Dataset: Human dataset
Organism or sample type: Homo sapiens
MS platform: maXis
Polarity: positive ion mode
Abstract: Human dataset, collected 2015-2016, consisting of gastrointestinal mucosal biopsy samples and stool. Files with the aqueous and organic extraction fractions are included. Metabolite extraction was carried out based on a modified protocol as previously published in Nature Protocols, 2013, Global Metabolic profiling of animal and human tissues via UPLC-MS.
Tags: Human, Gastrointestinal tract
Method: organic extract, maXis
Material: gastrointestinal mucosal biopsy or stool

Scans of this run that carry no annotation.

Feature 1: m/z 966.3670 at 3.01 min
m/z & rel_int [%] \\
201.0766 & 43 \\
244.1090 & 100 \\
296.1279 & 83 \\
314.1338 & 41 \\
357.1660 & 41 \\
385.1535 & 54 \\
513.1829 & 30 \\
726.2445 & 37 \\
839.3018 & 26 \\
966.3651 & 38 \\

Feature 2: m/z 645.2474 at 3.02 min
m/z & rel_int [%] \\
147.0785 & 19 \\
173.0882 & 19 \\
200.0570 & 29 \\
201.0765 & 34 \\
212.0532 & 73 \\
244.1087 & 100 \\
296.1277 & 39 \\
299.1011 & 29 \\
325.1107 & 36 \\
357.1652 & 23 \\

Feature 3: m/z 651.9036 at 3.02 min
m/z & rel_int [%] \\
147.0786 & 25 \\
173.0864 & 35 \\
187.1000 & 46 \\
201.0766 & 33 \\
226.1033 & 19 \\
244.1093 & 100 \\
296.1287 & 23 \\
299.1000 & 18 \\
325.1042 & 20 \\
640.2862 & 19 \\

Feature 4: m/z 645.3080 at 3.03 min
m/z & rel_int [%] \\
183.0865 & 25 \\
200.0756 & 32 \\
201.0952 & 28 \\
212.0735 & 57 \\
244.1311 & 100 \\
284.1557 & 20 \\
296.1559 & 26 \\
299.1299 & 21 \\
325.1426 & 22 \\
357.1990 & 20 \\

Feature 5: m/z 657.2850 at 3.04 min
m/z & rel_int [%] \\
120.0650 & 85 \\
127.0684 & 56 \\
175.0649 & 86 \\
184.0450 & 42 \\
201.0938 & 49 \\
203.0579 & 82 \\
230.0450 & 89 \\
247.0941 & 69 \\
260.0707 & 100 \\
302.1106 & 53 \\

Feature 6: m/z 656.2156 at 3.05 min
m/z & rel_int [%] \\
120.0648 & 100 \\
127.0680 & 91 \\
175.0652 & 55 \\
187.0813 & 54 \\
201.0937 & 54 \\
203.0567 & 58 \\
230.0423 & 56 \\
244.1256 & 49 \\
260.0704 & 67 \\
345.1455 & 50 \\

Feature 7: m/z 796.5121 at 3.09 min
m/z & rel_int [%] \\
169.1319 & 50 \\
197.1267 & 57 \\
199.1789 & 22 \\
227.1749 & 31 \\
245.1836 & 33 \\
310.2093 & 47 \\
441.3044 & 100 \\
442.3080 & 34 \\
552.3348 & 28 \\
796.5085 & 36 \\

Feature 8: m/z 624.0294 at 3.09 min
m/z & rel_int [%] \\
393.9682 & 3 \\
415.9701 & 2 \\
455.9841 & 3 \\
475.9910 & 3 \\
477.9869 & 4 \\
540.0035 & 10 \\
541.0055 & 2 \\
558.0133 & 3 \\
622.0266 & 100 \\
624.0295 & 3 \\

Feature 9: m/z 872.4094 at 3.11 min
m/z & rel_int [%] \\
143.1170 & 25 \\
175.0893 & 35 \\
175.1175 & 22 \\
203.0834 & 53 \\
260.1052 & 100 \\
345.1929 & 57 \\
373.1871 & 38 \\
451.2258 & 27 \\
564.3090 & 20 \\
793.3783 & 26 \\

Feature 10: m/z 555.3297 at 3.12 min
m/z & rel_int [%] \\
136.0741 & 81 \\
139.0084 & 35 \\
157.1318 & 97 \\
185.1270 & 75 \\
243.1298 & 50 \\
265.1151 & 48 \\
277.1564 & 37 \\
293.1106 & 100 \\
294.1800 & 42 \\
295.1807 & 40 \\

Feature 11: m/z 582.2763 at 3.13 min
m/z & rel_int [%] \\
120.0803 & 100 \\
127.0856 & 55 \\
143.1173 & 28 \\
175.0884 & 72 \\
175.1182 & 48 \\
184.0709 & 27 \\
203.0833 & 38 \\
260.1040 & 34 \\
451.2276 & 41 \\
564.3084 & 33 \\

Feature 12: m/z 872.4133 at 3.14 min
m/z & rel_int [%] \\
127.0864 & 24 \\
143.1178 & 33 \\
175.0896 & 38 \\
175.1185 & 19 \\
203.0848 & 43 \\
260.1056 & 100 \\
345.1943 & 53 \\
373.1898 & 35 \\
564.3119 & 21 \\
793.3825 & 20 \\

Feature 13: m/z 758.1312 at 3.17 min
m/z & rel_int [%] \\
199.1801 & 68 \\
212.1021 & 97 \\
227.1756 & 35 \\
244.1653 & 100 \\
280.1635 & 30 \\
297.1578 & 38 \\
325.1839 & 47 \\
327.1993 & 27 \\
357.2475 & 27 \\
736.4276 & 40 \\

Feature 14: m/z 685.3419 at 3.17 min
m/z & rel_int [%] \\
171.0750 & 34 \\
199.1784 & 34 \\
219.0772 & 100 \\
227.1025 & 49 \\
231.1138 & 35 \\
247.0740 & 73 \\
358.1418 & 49 \\
360.1574 & 61 \\
473.2395 & 35 \\
481.2372 & 42 \\

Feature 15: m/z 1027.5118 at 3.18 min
m/z & rel_int [%] \\
219.0804 & 19 \\
247.0742 & 81 \\
318.1776 & 19 \\
360.1583 & 100 \\
361.1608 & 29 \\
473.2418 & 64 \\
474.2473 & 34 \\
481.2350 & 16 \\
586.3240 & 31 \\
587.3256 & 17 \\

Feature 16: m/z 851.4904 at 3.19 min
m/z & rel_int [%] \\
199.1083 & 47 \\
248.1601 & 23 \\
268.1636 & 28 \\
312.1925 & 30 \\
319.1973 & 20 \\
398.2355 & 17 \\
416.2490 & 100 \\
417.2473 & 31 \\
529.3311 & 19 \\
851.4960 & 23 \\

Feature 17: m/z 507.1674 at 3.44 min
m/z & rel_int [%] \\
133.0644 & 100 \\
134.0715 & 18 \\
189.0212 & 88 \\
207.0319 & 84 \\
225.0432 & 78 \\
226.0445 & 15 \\
243.0524 & 60 \\
282.0692 & 30 \\
300.0798 & 16 \\
375.1098 & 35 \\

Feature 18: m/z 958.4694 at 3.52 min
m/z & rel_int [%] \\
129.1027 & 35 \\
157.0964 & 49 \\
201.1244 & 30 \\
244.0916 & 20 \\
272.1239 & 100 \\
344.1452 & 22 \\
357.1741 & 26 \\
357.2126 & 19 \\
500.2289 & 18 \\
741.3759 & 22 \\

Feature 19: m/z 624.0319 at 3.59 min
m/z & rel_int [%] \\
331.9529 & 3 \\
393.9699 & 4 \\
413.9755 & 2 \\
455.9861 & 2 \\
475.9918 & 3 \\
477.9876 & 5 \\
540.0044 & 14 \\
558.0148 & 5 \\
622.0286 & 100 \\
624.0321 & 3 \\

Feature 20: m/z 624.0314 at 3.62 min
m/z & rel_int [%] \\
393.9700 & 3 \\
413.9751 & 2 \\
415.9726 & 2 \\
455.9850 & 3 \\
475.9914 & 3 \\
477.9877 & 4 \\
540.0038 & 11 \\
558.0140 & 4 \\
622.0284 & 100 \\
624.0317 & 2 \\

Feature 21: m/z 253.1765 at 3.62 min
m/z & rel_int [%] \\
106.9913 & 10 \\
107.0900 & 11 \\
119.0860 & 12 \\
123.0821 & 14 \\
137.0598 & 11 \\
160.0851 & 10 \\
161.0998 & 11 \\
163.0452 & 10 \\
167.0890 & 23 \\
253.1767 & 100 \\

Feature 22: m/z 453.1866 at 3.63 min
m/z & rel_int [%] \\
114.0939 & 23 \\
177.0868 & 17 \\
235.1258 & 23 \\
237.1435 & 100 \\
239.1539 & 24 \\
253.1680 & 19 \\
257.0859 & 19 \\
279.1588 & 24 \\
281.1084 & 21 \\
453.1801 & 48 \\

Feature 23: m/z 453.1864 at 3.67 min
m/z & rel_int [%] \\
105.0734 & 8 \\
133.0642 & 8 \\
163.1087 & 9 \\
225.0439 & 9 \\
229.1236 & 9 \\
239.1245 & 11 \\
266.9345 & 8 \\
303.1229 & 8 \\
359.2434 & 11 \\
453.1871 & 100 \\

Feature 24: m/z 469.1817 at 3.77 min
m/z & rel_int [%] \\
105.0708 & 11 \\
129.1037 & 14 \\
133.0639 & 28 \\
134.0657 & 12 \\
152.0588 & 15 \\
184.1731 & 11 \\
227.0163 & 10 \\
319.1161 & 24 \\
403.8246 & 10 \\
469.1810 & 100 \\

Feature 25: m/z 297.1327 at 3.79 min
m/z & rel_int [%] \\
114.0915 & 15 \\
120.0564 & 10 \\
133.0647 & 21 \\
140.9971 & 21 \\
161.0993 & 15 \\
166.0156 & 10 \\
181.0876 & 10 \\
184.1681 & 100 \\
185.1733 & 13 \\
221.1132 & 10 \\

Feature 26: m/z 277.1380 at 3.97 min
m/z & rel_int [%] \\
108.0536 & 9 \\
123.0402 & 12 \\
123.0829 & 8 \\
133.0605 & 13 \\
133.0987 & 9 \\
149.0211 & 16 \\
193.9760 & 8 \\
212.8685 & 9 \\
214.0389 & 8 \\
277.1374 & 100 \\

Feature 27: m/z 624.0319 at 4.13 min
m/z & rel_int [%] \\
393.9687 & 3 \\
413.9750 & 2 \\
415.9722 & 2 \\
455.9862 & 2 \\
475.9931 & 3 \\
477.9879 & 5 \\
540.0051 & 11 \\
558.0153 & 4 \\
622.0286 & 100 \\
624.0320 & 2 \\

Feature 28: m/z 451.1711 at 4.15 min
m/z & rel_int [%] \\
133.0669 & 27 \\
134.0686 & 14 \\
135.0803 & 8 \\
222.0097 & 7 \\
331.2278 & 10 \\
337.0197 & 10 \\
393.0835 & 8 \\
428.1553 & 9 \\
449.2486 & 8 \\
451.1702 & 100 \\

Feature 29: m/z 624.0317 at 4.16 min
m/z & rel_int [%] \\
393.9697 & 3 \\
413.9753 & 2 \\
415.9716 & 2 \\
455.9851 & 3 \\
475.9924 & 3 \\
477.9886 & 4 \\
540.0046 & 11 \\
558.0153 & 3 \\
622.0286 & 100 \\
624.0321 & 2 \\

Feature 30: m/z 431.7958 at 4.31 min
m/z & rel_int [%] \\
105.0716 & 28 \\
110.0714 & 100 \\
130.0950 & 25 \\
133.0651 & 100 \\
158.0929 & 32 \\
175.1187 & 52 \\
209.1026 & 27 \\
263.1741 & 34 \\
274.1869 & 37 \\
387.2724 & 88 \\

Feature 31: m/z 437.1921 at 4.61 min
m/z & rel_int [%] \\
123.0806 & 4 \\
142.9776 & 4 \\
183.0645 & 4 \\
184.0758 & 6 \\
243.0371 & 3 \\
303.1234 & 4 \\
317.9141 & 4 \\
323.1512 & 4 \\
354.2018 & 4 \\
437.1903 & 100 \\

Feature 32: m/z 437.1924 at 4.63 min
m/z & rel_int [%] \\
102.0555 & 1 \\
119.0859 & 3 \\
135.0822 & 2 \\
169.0516 & 2 \\
184.0697 & 2 \\
303.1199 & 2 \\
328.1349 & 1 \\
375.2167 & 1 \\
386.6866 & 1 \\
437.1920 & 100 \\

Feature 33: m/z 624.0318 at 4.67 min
m/z & rel_int [%] \\
393.9700 & 3 \\
413.9757 & 2 \\
415.9723 & 2 \\
455.9855 & 3 \\
475.9915 & 3 \\
477.9881 & 6 \\
540.0045 & 14 \\
558.0151 & 4 \\
622.0282 & 100 \\
624.0322 & 3 \\

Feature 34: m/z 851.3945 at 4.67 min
m/z & rel_int [%] \\
129.1016 & 14 \\
175.1613 & 9 \\
186.9904 & 9 \\
211.1085 & 10 \\
376.1894 & 12 \\
437.1911 & 100 \\
438.1970 & 45 \\
453.1749 & 14 \\
531.3986 & 9 \\
624.2346 & 12 \\

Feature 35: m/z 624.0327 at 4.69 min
m/z & rel_int [%] \\
331.9542 & 2 \\
393.9683 & 3 \\
413.9749 & 2 \\
455.9848 & 3 \\
475.9926 & 3 \\
477.9876 & 5 \\
540.0043 & 13 \\
558.0148 & 4 \\
622.0284 & 100 \\
624.0320 & 2 \\

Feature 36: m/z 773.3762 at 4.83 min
m/z & rel_int [%] \\
175.0153 & 12 \\
227.0464 & 2 \\
231.0771 & 5 \\
275.0677 & 5 \\
331.1297 & 100 \\
332.1329 & 17 \\
387.1920 & 78 \\
388.1951 & 16 \\
389.1964 & 2 \\
391.2411 & 2 \\

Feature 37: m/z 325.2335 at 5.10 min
m/z & rel_int [%] \\
143.0845 & 11 \\
186.9659 & 11 \\
211.9672 & 11 \\
217.1263 & 13 \\
251.9111 & 12 \\
260.1710 & 21 \\
263.9132 & 12 \\
264.9928 & 12 \\
307.1195 & 18 \\
325.2328 & 100 \\

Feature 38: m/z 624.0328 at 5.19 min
m/z & rel_int [%] \\
393.9688 & 4 \\
413.9758 & 3 \\
415.9706 & 2 \\
455.9860 & 3 \\
475.9915 & 3 \\
477.9871 & 5 \\
540.0049 & 13 \\
558.0161 & 5 \\
622.0288 & 100 \\
624.0323 & 3 \\

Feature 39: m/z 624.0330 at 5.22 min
m/z & rel_int [%] \\
331.9521 & 2 \\
393.9702 & 3 \\
415.9727 & 2 \\
455.9872 & 3 \\
475.9924 & 3 \\
477.9879 & 5 \\
540.0051 & 13 \\
558.0157 & 4 \\
622.0289 & 100 \\
624.0317 & 2 \\

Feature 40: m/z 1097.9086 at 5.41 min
m/z & rel_int [%] \\
229.1302 & 47 \\
257.1242 & 84 \\
285.1538 & 27 \\
311.1697 & 42 \\
328.1984 & 100 \\
356.1902 & 94 \\
360.1939 & 28 \\
491.2327 & 28 \\
552.3137 & 27 \\
562.2617 & 28 \\

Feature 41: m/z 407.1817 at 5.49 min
m/z & rel_int [%] \\
194.1160 & 16 \\
211.0883 & 15 \\
292.0919 & 13 \\
293.2072 & 16 \\
319.1939 & 19 \\
337.2014 & 20 \\
338.1992 & 21 \\
373.2765 & 15 \\
405.2633 & 14 \\
407.1807 & 100 \\

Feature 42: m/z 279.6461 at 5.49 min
m/z & rel_int [%] \\
110.9734 & 31 \\
118.9196 & 28 \\
124.9993 & 84 \\
136.9338 & 34 \\
162.9452 & 45 \\
166.0615 & 41 \\
180.9572 & 32 \\
184.0716 & 100 \\
240.0281 & 31 \\
240.0979 & 40 \\

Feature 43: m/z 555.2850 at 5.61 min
m/z & rel_int [%] \\
95.0831 & 16 \\
98.9828 & 17 \\
104.1059 & 15 \\
109.0280 & 14 \\
137.1282 & 15 \\
140.0669 & 14 \\
155.0078 & 100 \\
184.0677 & 28 \\
313.2672 & 23 \\
314.2772 & 15 \\

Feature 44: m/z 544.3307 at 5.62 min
m/z & rel_int [%] \\
104.1058 & 29 \\
105.1102 & 5 \\
146.9800 & 48 \\
184.0712 & 37 \\
337.2687 & 20 \\
483.2406 & 100 \\
484.2441 & 47 \\
485.2487 & 9 \\
502.3185 & 8 \\
542.3141 & 15 \\

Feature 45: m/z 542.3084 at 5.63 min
m/z & rel_int [%] \\
104.1052 & 28 \\
146.9785 & 17 \\
184.0688 & 6 \\
337.1955 & 3 \\
337.2648 & 14 \\
338.2683 & 4 \\
483.2359 & 100 \\
484.2383 & 25 \\
485.2414 & 4 \\
542.3079 & 16 \\

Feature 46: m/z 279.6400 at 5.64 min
m/z & rel_int [%] \\
104.1042 & 41 \\
112.9894 & 32 \\
118.9180 & 44 \\
124.9964 & 43 \\
136.9281 & 73 \\
162.9428 & 85 \\
180.9518 & 43 \\
184.0685 & 100 \\
192.9511 & 19 \\
198.9631 & 18 \\

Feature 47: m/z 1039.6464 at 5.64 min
m/z & rel_int [%] \\
104.1051 & 13 \\
184.0690 & 24 \\
185.0728 & 2 \\
502.3157 & 5 \\
503.3194 & 2 \\
520.3269 & 100 \\
521.3304 & 28 \\
522.3317 & 6 \\
542.3083 & 3 \\
1039.6447 & 11 \\

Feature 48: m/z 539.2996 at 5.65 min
m/z & rel_int [%] \\
104.1050 & 34 \\
146.9774 & 20 \\
184.0686 & 8 \\
240.0923 & 4 \\
337.1951 & 5 \\
337.2659 & 17 \\
473.1852 & 6 \\
483.2366 & 100 \\
484.2383 & 16 \\
502.3165 & 7 \\

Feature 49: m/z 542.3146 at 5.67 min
m/z & rel_int [%] \\
104.1061 & 42 \\
146.9795 & 20 \\
184.0709 & 36 \\
337.2683 & 17 \\
359.2466 & 4 \\
439.2128 & 5 \\
483.2411 & 100 \\
484.2464 & 22 \\
485.2493 & 6 \\
542.3113 & 18 \\

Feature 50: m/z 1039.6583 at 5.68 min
m/z & rel_int [%] \\
104.1050 & 28 \\
184.0711 & 51 \\
405.2757 & 19 \\
484.2381 & 17 \\
485.2447 & 16 \\
520.3302 & 100 \\
521.3356 & 46 \\
542.3137 & 43 \\
544.3256 & 16 \\
1039.6627 & 23 \\

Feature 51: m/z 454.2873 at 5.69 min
m/z & rel_int [%] \\
97.1006 & 4 \\
109.1005 & 4 \\
239.2316 & 11 \\
257.2437 & 12 \\
282.2748 & 9 \\
311.2498 & 4 \\
312.2533 & 3 \\
313.2695 & 100 \\
314.2718 & 19 \\
315.2763 & 5 \\

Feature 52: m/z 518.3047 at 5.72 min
m/z & rel_int [%] \\
104.1044 & 21 \\
124.9963 & 9 \\
146.9775 & 100 \\
184.0677 & 91 \\
257.2386 & 7 \\
313.2631 & 99 \\
314.2659 & 24 \\
459.2322 & 74 \\
460.2362 & 13 \\
518.3034 & 26 \\

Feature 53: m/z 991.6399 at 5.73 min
m/z & rel_int [%] \\
104.1028 & 1 \\
184.0681 & 100 \\
185.0704 & 5 \\
478.3130 & 2 \\
496.3236 & 53 \\
497.3264 & 13 \\
498.3281 & 2 \\
991.6381 & 9 \\

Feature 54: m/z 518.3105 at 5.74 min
m/z & rel_int [%] \\
104.1052 & 23 \\
124.9982 & 6 \\
146.9791 & 83 \\
184.0693 & 100 \\
185.0717 & 8 \\
313.2665 & 69 \\
314.2688 & 19 \\
459.2388 & 40 \\
460.2411 & 12 \\
518.3101 & 16 \\

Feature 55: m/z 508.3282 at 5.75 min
m/z & rel_int [%] \\
104.1058 & 24 \\
124.9964 & 10 \\
155.0074 & 5 \\
184.0693 & 100 \\
185.0728 & 8 \\
325.2642 & 6 \\
337.2658 & 20 \\
338.2686 & 5 \\
490.3199 & 6 \\
508.3269 & 13 \\

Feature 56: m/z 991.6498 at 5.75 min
m/z & rel_int [%] \\
104.1055 & 6 \\
184.0694 & 100 \\
185.0706 & 4 \\
198.0905 & 3 \\
478.3216 & 6 \\
496.3270 & 43 \\
497.3290 & 14 \\
518.3098 & 7 \\
622.0137 & 6 \\
991.6574 & 8 \\

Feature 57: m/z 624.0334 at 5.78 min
m/z & rel_int [%] \\
393.9692 & 2 \\
413.9735 & 2 \\
415.9693 & 2 \\
455.9851 & 3 \\
475.9937 & 3 \\
477.9889 & 6 \\
540.0046 & 14 \\
558.0145 & 4 \\
622.0289 & 100 \\
624.0322 & 2 \\

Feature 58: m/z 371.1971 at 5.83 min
m/z & rel_int [%] \\
147.1172 & 3 \\
175.0146 & 100 \\
187.0148 & 4 \\
229.0641 & 4 \\
231.0773 & 9 \\
232.0795 & 7 \\
259.0727 & 14 \\
260.0745 & 4 \\
315.1335 & 29 \\
316.1402 & 4 \\

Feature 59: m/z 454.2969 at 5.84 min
m/z & rel_int [%] \\
98.9848 & 2 \\
155.0103 & 5 \\
173.0210 & 2 \\
216.0633 & 2 \\
239.2364 & 3 \\
282.2792 & 16 \\
283.2815 & 4 \\
313.2748 & 100 \\
314.2767 & 20 \\
315.2788 & 2 \\

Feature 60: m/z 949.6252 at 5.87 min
m/z & rel_int [%] \\
104.1076 & 9 \\
184.0737 & 23 \\
185.0755 & 2 \\
478.3280 & 4 \\
479.3305 & 1 \\
496.3399 & 100 \\
497.3421 & 21 \\
498.3448 & 5 \\
